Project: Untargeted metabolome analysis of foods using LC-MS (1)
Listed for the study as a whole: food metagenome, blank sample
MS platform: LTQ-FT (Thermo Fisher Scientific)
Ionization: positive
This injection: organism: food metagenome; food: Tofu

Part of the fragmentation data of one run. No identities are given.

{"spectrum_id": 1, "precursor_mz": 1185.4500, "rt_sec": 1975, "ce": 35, "Mz": [1167.0913,1166.4678,1164.7775,1163.8752,1163.2668,1154.3142,1153.2695,1152.6230,1150.7244,1149.2567,1148.3937,1147.3191,1138.3857,1132.5519,1121.7223,1117.8536,1108.9254,1100.8264,1099.9104,1045.7549,1031.5621,1009.7021], "relInt": [1.00,0.15,0.20,0.10,0.13,0.15,0.39,0.33,0.60,0.15,0.53,0.31,0.09,0.23,0.14,0.10,0.11,0.13,0.14,0.09,0.14,0.25]}

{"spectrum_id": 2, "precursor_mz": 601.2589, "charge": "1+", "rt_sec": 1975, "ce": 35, "Mz": [591.8076,583.3535,582.2129,560.7783,556.4078,546.4273,540.1988,535.4525,534.7637,526.0992,504.6834,497.1145,468.4824,439.2390,410.8640,397.2137,379.0434,361.0590,259.1216,204.9800,188.0981,181.0494], "relInt": [0.02,0.02,0.06,0.06,0.02,0.02,0.02,0.03,0.03,0.02,0.05,0.02,0.01,0.08,0.03,0.03,0.27,0.06,0.05,1.00,0.27,0.02]}

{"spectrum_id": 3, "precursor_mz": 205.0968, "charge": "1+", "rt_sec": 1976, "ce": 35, "Mz": [187.9994], "relInt": [1.00]}

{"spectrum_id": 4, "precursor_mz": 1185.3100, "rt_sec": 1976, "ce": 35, "Mz": [1167.0969,1164.9301,1163.5408,1154.3535,1153.2020,1152.0034,1150.6412,1149.0823,1148.2594,1147.3132,1143.0626,1132.3240,1130.3181,1128.0658,1121.5220,1115.1755,1106.2405,1046.0549,1031.4932,1013.2269,1009.8402,1003.1780], "relInt": [0.59,0.19,0.10,0.30,0.37,0.12,1.00,0.24,0.26,0.16,0.10,0.10,0.13,0.12,0.21,0.10,0.10,0.12,0.11,0.09,0.16,0.10]}

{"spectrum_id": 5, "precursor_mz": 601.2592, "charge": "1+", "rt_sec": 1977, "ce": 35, "Mz": [584.5103,577.1719,571.1383,566.2469,565.1951,563.7852,561.6946,558.4627,544.2537,539.8409,535.2975,526.0524,518.1513,480.9028,451.4490,439.2919,396.9083,378.9500,361.1461,301.1658,205.0647,188.0789], "relInt": [0.03,0.05,0.01,0.02,0.03,0.03,0.02,0.02,0.04,0.05,0.08,0.03,0.02,0.02,0.02,0.04,0.11,0.18,0.06,0.01,1.00,0.33]}

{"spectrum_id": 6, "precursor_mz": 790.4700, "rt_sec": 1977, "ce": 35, "Mz": [769.2741,767.7994], "relInt": [0.50,1.00]}

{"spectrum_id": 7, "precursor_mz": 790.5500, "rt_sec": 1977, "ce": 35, "Mz": [778.2213,769.4503,768.3850,767.5186,756.5899,753.6426], "relInt": [0.82,0.63,0.46,1.00,0.48,0.52]}

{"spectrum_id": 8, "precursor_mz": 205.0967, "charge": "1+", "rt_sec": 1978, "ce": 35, "Mz": [188.0597], "relInt": [1.00]}

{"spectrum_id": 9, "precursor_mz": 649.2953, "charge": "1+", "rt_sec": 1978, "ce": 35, "Mz": [639.4119,636.9498,631.4800,630.6978,629.0634,625.0942,623.5013,612.7622,606.1424,605.1984,600.5724,591.1015,575.3732,549.9557,517.4639,511.3840,504.6960,457.1879,444.9741,440.5356,205.0264,188.0109], "relInt": [0.09,0.08,0.09,0.03,0.08,0.12,0.06,0.03,0.06,0.07,0.03,0.06,0.06,0.05,0.04,0.03,0.04,0.05,0.03,0.03,1.00,0.21]}

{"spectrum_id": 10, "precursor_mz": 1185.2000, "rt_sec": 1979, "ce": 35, "Mz": [1167.0312,1163.6326,1157.3744,1154.4758,1153.5872,1152.7852,1151.5918,1150.5380,1149.6177,1148.8096,1130.5356,1129.7864,1121.6360,1108.5195,1105.9290,1091.9587,1068.0887,1060.2720,1057.8911,1028.9435,1010.5442,1002.9554], "relInt": [0.96,0.17,0.11,0.59,0.15,0.48,0.19,0.77,0.21,1.00,0.15,0.18,0.15,0.12,0.28,0.21,0.18,0.17,0.12,0.17,0.10,0.15]}

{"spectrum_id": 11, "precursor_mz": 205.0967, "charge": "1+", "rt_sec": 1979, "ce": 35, "Mz": [188.9685], "relInt": [1.00]}

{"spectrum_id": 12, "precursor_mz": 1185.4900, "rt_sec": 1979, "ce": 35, "Mz": [1167.8678,1167.1357,1166.5142,1164.9866,1154.2349,1152.9292,1150.6093,1149.4814,1148.5577,1147.5370,1132.7664,1129.9718,1128.1473,1121.9525,1105.8413,1105.1738,1100.7145,1100.0571,1087.9360,1060.0369,1013.3667,1009.6647], "relInt": [0.13,1.00,0.43,0.31,0.45,0.65,0.74,0.42,0.42,0.19,0.13,0.36,0.14,0.29,0.17,0.18,0.14,0.18,0.12,0.13,0.12,0.17]}

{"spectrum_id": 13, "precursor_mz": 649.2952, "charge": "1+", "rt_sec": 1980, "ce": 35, "Mz": [639.8117,636.1181,630.9906,629.8681,628.6036,623.3578,622.1572,620.4373,613.7516,613.0522,606.1384,603.2548,587.0313,584.3349,534.3365,502.1311,493.0117,468.4524,457.3503,447.2721,204.9435,188.0751], "relInt": [0.03,0.06,0.03,0.01,0.03,0.02,0.04,0.03,0.02,0.03,0.05,0.03,0.02,0.04,0.02,0.01,0.03,0.02,0.04,0.03,1.00,0.30]}

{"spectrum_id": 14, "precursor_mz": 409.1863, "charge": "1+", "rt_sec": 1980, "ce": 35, "Mz": [400.3087,392.1442,391.2087,205.0775,188.0882,146.1080], "relInt": [0.04,0.01,0.03,1.00,0.20,0.02]}

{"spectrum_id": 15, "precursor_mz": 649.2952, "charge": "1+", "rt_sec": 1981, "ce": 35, "Mz": [642.1907,640.6404,636.0263,632.8083,630.2695,627.9921,618.7469,614.0029,607.8190,584.6603,552.2922,446.2900,402.4023,389.4105,355.9362,322.0499,206.0667,205.0679,194.8833,189.0745,188.0428], "relInt": [0.05,0.03,0.11,0.05,0.06,0.25,0.05,0.04,0.15,0.04,0.03,0.05,0.05,0.04,0.09,0.13,0.53,1.00,0.02,0.30,0.22]}

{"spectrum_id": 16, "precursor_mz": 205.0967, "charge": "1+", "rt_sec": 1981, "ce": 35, "Mz": [188.9768], "relInt": [1.00]}

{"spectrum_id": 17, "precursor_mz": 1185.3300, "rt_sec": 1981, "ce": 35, "Mz": [1167.6033,1166.9639,1164.9417,1157.3904,1154.4347,1153.4243,1152.7561,1151.6644,1150.6868,1148.4958,1147.5581,1132.2472,1130.2114,1121.7264,1104.9818,1099.8960,1099.0092,1091.4800,1080.7236,1062.2694,1030.9065,984.3003], "relInt": [0.15,1.00,0.14,0.09,0.12,0.11,0.38,0.16,0.54,0.11,0.13,0.11,0.18,0.19,0.12,0.16,0.08,0.12,0.09,0.10,0.09,0.14]}

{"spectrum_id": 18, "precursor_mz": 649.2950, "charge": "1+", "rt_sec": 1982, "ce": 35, "Mz": [619.3925,606.6397,576.7260,461.2438,409.2707,204.9531,188.1075], "relInt": [0.01,0.02,0.02,0.01,0.01,1.00,0.21]}

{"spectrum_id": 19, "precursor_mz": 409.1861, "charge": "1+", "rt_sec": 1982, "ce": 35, "Mz": [204.9903,188.0780,145.9442], "relInt": [1.00,0.23,0.02]}

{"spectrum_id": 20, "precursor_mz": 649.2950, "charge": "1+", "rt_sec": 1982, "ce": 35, "Mz": [641.9427,637.3926,636.5412,632.2365,627.8151,624.2733,614.4018,612.9868,600.2181,539.3011,536.6887,525.7503,514.0804,478.0560,448.7256,446.2369,407.2796,381.7572,206.0757,204.9768,189.0513,188.0326], "relInt": [0.03,0.10,0.04,0.20,0.14,0.06,0.03,0.03,0.07,0.03,0.07,0.04,0.05,0.04,0.06,0.04,0.03,0.02,0.42,1.00,0.15,0.20]}

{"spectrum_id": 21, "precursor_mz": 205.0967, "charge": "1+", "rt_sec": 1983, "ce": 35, "Mz": [188.9344], "relInt": [1.00]}

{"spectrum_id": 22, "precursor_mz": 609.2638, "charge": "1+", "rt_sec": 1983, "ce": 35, "Mz": [601.9822,593.0498,592.0943,591.0447,572.8895,566.7782,537.3714,521.3884,405.0176,387.1078,386.4083,225.8563,224.8750,208.1792,207.0912,205.9697,205.0134,189.0833,188.0740], "relInt": [0.01,0.01,0.05,0.14,0.02,0.02,0.02,0.01,0.02,0.06,0.02,0.03,0.23,0.02,0.21,0.17,1.00,0.08,0.32]}

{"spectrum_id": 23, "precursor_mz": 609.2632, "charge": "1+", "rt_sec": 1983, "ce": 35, "Mz": [591.0736,590.4163,588.7319,582.7150,566.2868,542.4155,405.1022,386.7893,242.9560,224.9393,207.0570,205.1000,189.1338,188.0629], "relInt": [0.08,0.02,0.01,0.03,0.01,0.02,0.03,0.02,0.01,0.21,0.17,1.00,0.02,0.31]}

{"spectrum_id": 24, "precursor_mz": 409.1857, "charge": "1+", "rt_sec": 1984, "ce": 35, "Mz": [391.1819,247.0506,205.0536,188.0753,146.1232], "relInt": [0.03,0.01,1.00,0.24,0.01]}

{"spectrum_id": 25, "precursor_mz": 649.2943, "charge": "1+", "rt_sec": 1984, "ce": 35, "Mz": [637.6507,627.9006,609.9536,604.0197,594.7014,585.3035,503.3993,479.4243,476.3523,446.0445,445.3688,390.4124,387.2952,370.9993,206.1001,204.9869,189.1525,188.0011], "relInt": [0.03,0.03,0.04,0.02,0.05,0.06,0.02,0.01,0.08,0.06,0.02,0.01,0.01,0.01,0.31,1.00,0.08,0.19]}

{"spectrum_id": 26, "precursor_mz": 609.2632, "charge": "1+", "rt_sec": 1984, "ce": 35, "Mz": [593.1683,591.9691,591.0483,577.3660,541.1236,386.9469,385.8495,242.8627,225.8996,224.8818,207.9960,207.1210,206.1038,204.9727,189.0289,188.1010], "relInt": [0.02,0.06,0.12,0.01,0.01,0.04,0.01,0.02,0.03,0.24,0.01,0.21,0.07,1.00,0.07,0.34]}

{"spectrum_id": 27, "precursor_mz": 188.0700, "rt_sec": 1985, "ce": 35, "Mz": [170.0490,145.9572,144.0101], "relInt": [0.04,1.00,0.12]}

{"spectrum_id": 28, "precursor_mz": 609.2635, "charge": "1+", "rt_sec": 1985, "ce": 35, "Mz": [598.7587,591.1416,572.4805,543.0497,404.7368,386.8713,224.9221,207.0391,205.0007,189.1168,188.0993], "relInt": [0.01,0.14,0.02,0.01,0.02,0.03,0.21,0.28,1.00,0.02,0.32]}

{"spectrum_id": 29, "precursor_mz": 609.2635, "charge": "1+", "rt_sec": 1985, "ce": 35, "Mz": [601.9718,592.0508,591.0239,404.8959,388.0844,387.1146,225.9726,224.8956,207.9895,207.1115,206.0119,205.0445,189.0640,188.0016], "relInt": [0.03,0.07,0.18,0.02,0.01,0.08,0.05,0.29,0.04,0.23,0.22,1.00,0.10,0.38]}

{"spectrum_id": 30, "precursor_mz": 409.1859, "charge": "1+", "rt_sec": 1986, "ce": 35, "Mz": [401.3408,392.1170,381.3239,372.8334,365.3116,337.0913,314.3846,281.2277,277.3252,248.1132,206.0849,204.9642,189.1363,187.9815,175.1360], "relInt": [0.02,0.07,0.01,0.02,0.02,0.01,0.01,0.06,0.02,0.02,0.99,1.00,0.26,0.28,0.02]}

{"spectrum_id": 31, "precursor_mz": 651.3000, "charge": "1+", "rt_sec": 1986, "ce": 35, "Mz": [642.0999,638.8908,633.5305,628.6325,623.1016,606.7018,598.7393,593.7770,584.5769,578.2496,562.4197,556.6204,522.1808,518.1815,456.2751,447.2705,328.3444,206.9418,205.9743,205.0517,190.0161,188.1657], "relInt": [0.06,0.17,0.19,0.08,0.09,0.06,0.08,0.09,0.06,0.07,0.12,0.05,0.33,0.12,0.08,0.43,0.09,0.05,0.51,1.00,0.13,0.10]}

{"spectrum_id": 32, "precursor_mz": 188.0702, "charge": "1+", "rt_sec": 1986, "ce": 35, "Mz": [170.0283,145.9946,144.1324], "relInt": [0.03,1.00,0.10]}

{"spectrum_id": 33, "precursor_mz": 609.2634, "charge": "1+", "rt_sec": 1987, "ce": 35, "Mz": [592.1857,591.0721,566.4553,543.5316,405.0784,386.7914,385.8646,242.8610,225.1021,207.0759,204.9612,189.0916,188.0921], "relInt": [0.02,0.17,0.01,0.02,0.01,0.06,0.02,0.02,0.21,0.22,1.00,0.04,0.36]}

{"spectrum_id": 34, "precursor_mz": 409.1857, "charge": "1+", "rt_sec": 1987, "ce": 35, "Mz": [401.0613,392.3384,281.1726,206.0783,205.0168,189.0942,188.0728,147.0033,146.0749], "relInt": [0.01,0.01,0.05,0.99,1.00,0.18,0.20,0.02,0.02]}

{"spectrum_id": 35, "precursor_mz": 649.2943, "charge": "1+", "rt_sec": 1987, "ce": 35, "Mz": [635.0037,633.3100,615.9252,615.0584,612.3678,607.5600,605.3992,590.7371,561.5287,522.3048,513.4745,471.4013,459.2841,447.2156,434.1775,405.4362,309.2741,207.0596,205.9737,205.1531,188.9673,188.1767], "relInt": [0.17,0.16,0.21,0.03,0.27,0.07,0.04,0.11,0.12,0.17,0.07,0.05,0.09,0.46,0.03,0.17,0.05,0.44,1.00,0.98,0.27,0.41]}

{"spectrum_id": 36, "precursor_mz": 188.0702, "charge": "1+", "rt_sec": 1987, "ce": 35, "Mz": [170.0333,160.0125,145.9701,144.0559], "relInt": [0.03,0.01,1.00,0.11]}

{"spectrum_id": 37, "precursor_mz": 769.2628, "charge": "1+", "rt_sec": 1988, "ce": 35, "Mz": [759.1274,751.4634,750.5921,743.5754,736.4787,735.1835,734.2786,724.8510,709.6891,700.3891,696.9188,693.8932,682.3627,681.3219,677.3941,670.1199,650.5546,645.2270,603.8182,565.0838,479.2808,433.1599], "relInt": [0.19,0.46,0.10,0.10,0.07,0.16,0.17,0.13,0.10,0.27,0.11,0.32,0.22,1.00,0.26,0.11,0.17,0.10,0.07,0.13,0.07,0.48]}

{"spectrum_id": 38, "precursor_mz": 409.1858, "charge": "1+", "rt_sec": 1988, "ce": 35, "Mz": [400.7812,392.1230,377.0183,351.8958,281.0947,248.1485,206.0409,204.9820,189.0769,188.0853,167.0705,145.9154,120.9467], "relInt": [0.04,0.09,0.02,0.02,0.03,0.02,0.93,1.00,0.17,0.19,0.02,0.02,0.01]}

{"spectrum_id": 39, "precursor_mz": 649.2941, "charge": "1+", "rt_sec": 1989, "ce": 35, "Mz": [643.1592,642.3369,633.2481,631.5627,608.7692,598.6293,592.7447,582.2149,549.4857,522.2967,496.4011,489.4189,474.2496,463.0843,454.7057,447.2148,405.4647,207.1062,206.1985,204.9852,189.0086,188.1158], "relInt": [0.06,0.39,0.08,0.17,0.24,0.12,0.06,0.08,0.13,0.08,0.07,0.07,0.06,0.17,0.06,0.75,0.15,0.22,0.66,1.00,0.13,0.59]}

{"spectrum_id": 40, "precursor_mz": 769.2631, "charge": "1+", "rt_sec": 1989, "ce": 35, "Mz": [760.1013,745.8121,732.5268,725.4390,724.7471,711.8411,711.1896,706.1963,694.0226,682.2816,681.4027,680.4233,676.5002,666.2580,665.3942,636.3468,571.4509,569.5038,565.1477,546.2531,433.3310,432.6646], "relInt": [0.07,0.09,0.08,0.07,0.21,0.05,0.07,0.05,0.23,0.24,1.00,0.31,0.10,0.05,0.05,0.09,0.11,0.09,0.14,0.05,0.04,0.05]}

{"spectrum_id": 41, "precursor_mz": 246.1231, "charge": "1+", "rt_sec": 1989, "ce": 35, "Mz": [237.1206,228.2755,222.8582,214.8007,212.1252,204.8764,202.1409,200.1283,186.1497,170.8131], "relInt": [0.41,1.00,0.69,0.84,0.23,0.75,0.81,0.62,0.22,0.18]}

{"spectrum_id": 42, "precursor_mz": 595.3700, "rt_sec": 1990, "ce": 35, "Mz": [586.4953,585.6080,578.8452,576.9659,560.8774,556.0211,549.1786,541.9370,533.3093,517.3947,516.2985,505.4899,496.2430,494.4288,492.1334,491.4393,451.8084,444.4976,439.1061,391.0652,205.0697,188.0450], "relInt": [0.04,0.09,0.19,0.06,0.44,0.04,0.15,0.05,0.24,0.03,0.08,0.07,0.05,0.03,0.05,0.13,0.05,0.08,0.13,0.44,1.00,0.48]}

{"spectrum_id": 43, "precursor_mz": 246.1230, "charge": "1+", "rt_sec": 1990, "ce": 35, "Mz": [237.8326,232.8965,223.2769,210.9493,203.7965,199.9898,180.8573,156.9988,144.9391,132.8671,131.0339], "relInt": [1.00,0.14,0.32,0.13,0.17,0.34,0.11,0.30,0.12,0.14,0.18]}

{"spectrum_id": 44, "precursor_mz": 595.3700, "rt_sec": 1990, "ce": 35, "Mz": [588.9214,585.7818,585.0458,578.3272,577.4481,573.3932,557.8860,534.4571,533.7556,526.5242,522.4269,506.7510,491.3165,488.2513,479.3801,432.9125,391.0533,327.1440,321.9405,217.1804,205.0870,188.0601], "relInt": [0.07,0.05,0.11,0.16,0.13,0.08,0.07,0.08,0.07,0.03,0.03,0.03,0.06,0.04,0.03,0.03,0.40,0.04,0.03,0.04,1.00,0.27]}

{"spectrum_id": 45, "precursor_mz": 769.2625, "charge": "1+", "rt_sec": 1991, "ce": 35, "Mz": [752.3051,751.6389,734.9810,733.7214,716.9572,713.4656,712.1767,710.3773,709.1972,702.9858,693.9233,683.5810,682.4370,681.0871,668.1418,639.9782,621.7047,620.1939,596.7938,566.1030,541.5937,433.9048], "relInt": [0.77,0.24,0.87,0.75,0.38,0.47,1.00,0.24,0.21,0.34,0.23,0.66,0.98,0.30,0.21,0.25,0.26,0.74,0.22,0.40,0.25,0.42]}

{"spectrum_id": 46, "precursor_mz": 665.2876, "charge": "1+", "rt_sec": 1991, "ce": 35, "Mz": [657.1669,656.3488,653.1575,647.1208,639.1906,627.2608,621.7488,615.7216,611.6089,609.0294,606.8383,578.5076,542.2361,535.3453,511.9572,508.4573,485.4757,464.4836,461.3581,460.6641,362.8569,204.9382], "relInt": [0.04,0.08,0.08,1.00,0.04,0.04,0.03,0.08,0.03,0.03,0.04,0.02,0.04,0.03,0.02,0.03,0.04,0.03,0.23,0.15,0.04,0.22]}

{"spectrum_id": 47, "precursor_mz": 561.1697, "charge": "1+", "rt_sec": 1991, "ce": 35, "Mz": [549.1522,544.1140,543.3526,534.8940,532.0273,511.4763,508.3043,501.4869,498.3332,488.1916,456.7973,438.1680,429.3184,417.3134,415.2517,399.2939,358.9954,339.0530,245.1555,238.2651,205.0947,188.0382], "relInt": [0.35,0.15,0.28,0.09,0.10,0.07,0.07,0.05,0.17,0.11,0.17,0.09,0.06,0.05,0.05,0.16,0.08,0.09,0.07,0.05,1.00,0.58]}

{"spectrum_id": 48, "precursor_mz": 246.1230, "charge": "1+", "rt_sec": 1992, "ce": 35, "Mz": [237.5160,228.8277,228.1408,223.4136,219.3157,202.2678,175.1505,111.4011], "relInt": [0.34,0.15,0.13,1.00,0.09,0.13,0.29,0.13]}

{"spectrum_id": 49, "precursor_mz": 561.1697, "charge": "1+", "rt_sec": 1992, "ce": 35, "Mz": [546.7694,543.8258,543.2062,542.3353,529.9117,526.1440,515.2446,514.2510,508.5252,502.2782,500.4679,494.8236,492.4034,465.9001,463.3608,428.3222,422.3419,399.1669,357.1135,245.1620,205.0810,187.9517], "relInt": [0.04,0.06,0.19,0.06,0.13,0.06,0.05,0.07,0.08,0.04,0.10,0.08,0.04,0.05,0.06,0.12,0.08,0.10,0.13,0.04,1.00,0.37]}

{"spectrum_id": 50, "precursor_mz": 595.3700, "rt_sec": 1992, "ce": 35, "Mz": [578.4973,577.4221,566.5391,565.7700,561.2477,560.1697,558.2902,551.2657,549.1270,533.4718,527.9763,505.2704,491.3612,490.1559,483.7300,476.9394,471.3765,466.1732,391.1488,370.0138,204.9822,188.0213], "relInt": [0.08,0.12,0.10,0.05,0.04,0.14,0.02,0.06,0.03,0.03,0.02,0.07,0.03,0.02,0.04,0.05,0.03,0.03,0.31,0.02,1.00,0.30]}

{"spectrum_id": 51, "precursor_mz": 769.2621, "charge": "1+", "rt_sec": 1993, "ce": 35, "Mz": [761.0452,754.9912,752.5479,751.9383,750.2955,733.8939,731.5102,726.4370,714.7675,712.9894,682.3350,666.2169,621.7923,586.4501,571.4049,566.5838,564.6871,553.2844,537.9692,483.2419,434.3472,261.0132], "relInt": [0.49,1.00,0.86,0.76,0.33,0.58,0.66,0.43,0.66,0.44,0.33,0.43,0.41,0.39,0.35,0.45,0.38,0.42,0.66,0.29,0.39,0.39]}

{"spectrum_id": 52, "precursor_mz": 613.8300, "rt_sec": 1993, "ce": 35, "Mz": [604.1923,596.4910,595.3334,582.2448,581.0469,571.9504,569.2617,541.7079,538.1171,533.1895,524.1042,463.2481,433.1936,415.2089,409.2158,408.2840,384.2267,375.3889,354.9640,344.2742,324.1022,205.0576], "relInt": [0.21,0.48,0.10,0.10,0.11,0.08,0.11,0.09,0.12,0.17,0.15,0.10,0.25,0.31,0.11,0.12,1.00,0.10,0.15,0.24,0.09,0.32]}

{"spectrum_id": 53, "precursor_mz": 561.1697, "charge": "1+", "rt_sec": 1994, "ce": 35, "Mz": [552.4239,548.5687,544.2473,543.3095,542.0977,522.6539,517.3347,516.1340,511.8737,504.4370,488.7833,488.1271,463.1149,447.3905,436.7791,433.0525,428.3934,399.2436,358.1251,350.0612,204.9424,188.0315], "relInt": [0.15,0.31,0.08,0.16,0.03,0.03,0.06,0.06,0.07,0.06,0.06,0.10,0.15,0.03,0.03,0.05,0.03,0.11,0.03,0.07,1.00,0.27]}

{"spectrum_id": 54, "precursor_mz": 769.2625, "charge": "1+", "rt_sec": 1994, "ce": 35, "Mz": [761.7766,760.8864,745.7067,724.9066,683.0638,681.4724,656.2128,642.6223,641.6364,620.3273,619.2657,608.2614,544.1564,522.8470,511.1855,498.1672,479.2645,475.6641,452.9017,437.4800,434.2576,432.9198], "relInt": [0.30,0.39,1.00,0.49,0.77,0.38,0.52,0.16,0.38,0.42,0.27,0.39,0.20,0.26,0.17,0.31,0.67,0.72,0.32,0.18,0.23,0.31]}

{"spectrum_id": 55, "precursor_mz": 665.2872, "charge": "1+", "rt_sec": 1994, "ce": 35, "Mz": [657.0551,656.3547,655.3809,649.5909,647.2321,644.2505,638.3763,637.2210,635.3516,627.1343,599.0153,590.1683,542.1845,539.5460,532.6136,503.7109,490.4743,485.5600,461.2370,445.5269,400.3820,205.0491], "relInt": [0.07,0.15,0.06,0.08,1.00,0.05,0.10,0.07,0.07,0.06,0.13,0.11,0.04,0.04,0.05,0.05,0.04,0.17,0.53,0.05,0.05,0.21]}

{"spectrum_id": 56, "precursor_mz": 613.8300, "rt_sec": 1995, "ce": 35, "Mz": [597.8033,596.4019,591.8694,587.2739,586.5335,583.4510,572.2327,571.4694,532.5949,525.3881,521.2046,517.3969,516.3630,483.0148,415.1902,408.3635,387.2809,383.7958,249.9771,230.2327,205.0460,187.9819], "relInt": [0.92,0.35,0.18,0.24,0.30,0.17,0.48,0.17,0.12,0.17,0.14,0.20,0.15,0.15,0.14,0.64,0.17,1.00,0.15,0.19,0.31,0.37]}

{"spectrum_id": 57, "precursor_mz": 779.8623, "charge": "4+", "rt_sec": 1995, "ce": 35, "Mz": [1996.7791,1996.1174,1995.2325,1991.2638,1988.5038,1985.6937,1965.6008,1916.0944,1906.6718,1006.7820,997.6862,950.8149,919.0222,888.3519,771.2277,770.4293,758.1260,754.9857,753.4821,747.9504,743.6834,735.5290], "relInt": [0.30,0.47,0.13,0.20,0.14,0.10,0.19,0.09,0.14,0.11,0.10,0.16,0.10,0.10,0.09,0.12,0.33,0.11,0.13,1.00,0.19,0.14]}

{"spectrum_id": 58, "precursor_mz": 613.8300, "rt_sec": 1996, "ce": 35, "Mz": [605.4055,596.1926,594.9584,587.4075,575.0078,570.1293,549.6445,524.1855,515.2640,491.5813,485.2238,480.8172,433.1980,409.1089,387.0018,385.8959,384.4343,383.6624,364.2894,359.1921,344.2130,326.0073], "relInt": [0.11,0.29,0.30,0.33,0.08,0.25,0.12,0.14,0.10,0.10,0.32,0.11,0.58,0.36,0.09,0.14,1.00,0.73,0.09,0.10,0.12,0.11]}

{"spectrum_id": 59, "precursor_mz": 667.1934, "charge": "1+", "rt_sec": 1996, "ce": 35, "Mz": [658.1666,657.4708,649.5201,648.2988,645.3361,632.8246,629.1725,623.1824,621.2474,619.0284,564.9439,464.0817,463.2382,462.0906,417.9349,373.2027,206.0110], "relInt": [0.03,0.03,0.04,0.02,0.01,0.04,0.03,0.01,0.01,0.01,0.03,0.03,1.00,0.04,0.02,0.01,0.01]}

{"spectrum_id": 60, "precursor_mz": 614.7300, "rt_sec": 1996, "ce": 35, "Mz": [606.2619,605.5960,604.5678,603.0487,597.1793,596.3903,590.9820,588.5540,585.3693,582.5506,571.4853,570.3910,568.2514,530.9152,525.7247,521.3846,485.8463,469.8484,433.1378,426.0422,423.0338,344.1151], "relInt": [0.42,0.45,0.48,0.60,0.67,0.41,0.39,0.94,0.62,0.43,0.24,0.55,0.41,0.42,0.48,0.37,0.25,0.24,1.00,0.32,0.83,0.25]}

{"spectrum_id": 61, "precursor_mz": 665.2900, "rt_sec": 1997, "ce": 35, "Mz": [656.7653,649.3334,647.1553,635.8314,626.6025,621.3777,618.8768,609.2812,608.4498,592.2158,590.3931,576.1981,558.5457,526.9120,523.2972,515.6940,484.1271,475.1484,460.9327,444.0120,419.9091,362.3881], "relInt": [0.52,0.03,1.00,0.28,0.10,0.04,0.04,0.03,0.10,0.06,0.13,0.03,0.04,0.11,0.05,0.05,0.14,0.08,0.17,0.09,0.04,0.04]}

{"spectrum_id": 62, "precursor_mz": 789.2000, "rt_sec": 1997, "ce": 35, "Mz": [776.8456,775.8526,762.1409,756.4028,752.5983,744.4330,730.7523,714.0009,694.8319,693.1817,686.9515,677.9793,675.4234,627.2732,566.8569,562.5929,555.4230,535.3982,455.2844,445.1572,428.1356,350.4212], "relInt": [1.00,0.15,0.26,0.29,0.28,0.19,0.27,0.12,0.18,0.30,0.11,0.16,0.12,0.14,0.15,0.11,0.09,0.11,0.10,0.09,0.12,0.14]}

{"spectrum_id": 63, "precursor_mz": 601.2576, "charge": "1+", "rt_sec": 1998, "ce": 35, "Mz": [593.7372,592.4377,591.8050,590.7284,584.0887,583.0489,564.3994,536.4374,535.0959,527.2197,526.0686,522.4174,507.7332,463.1647,427.2001,397.1411,379.0323,360.9810,332.3018,293.0647,205.0703,188.0763], "relInt": [0.07,0.06,0.11,0.06,0.08,0.05,0.06,0.07,0.04,0.08,0.10,0.05,0.06,0.04,0.04,0.06,0.16,0.04,0.03,0.04,1.00,0.25]}
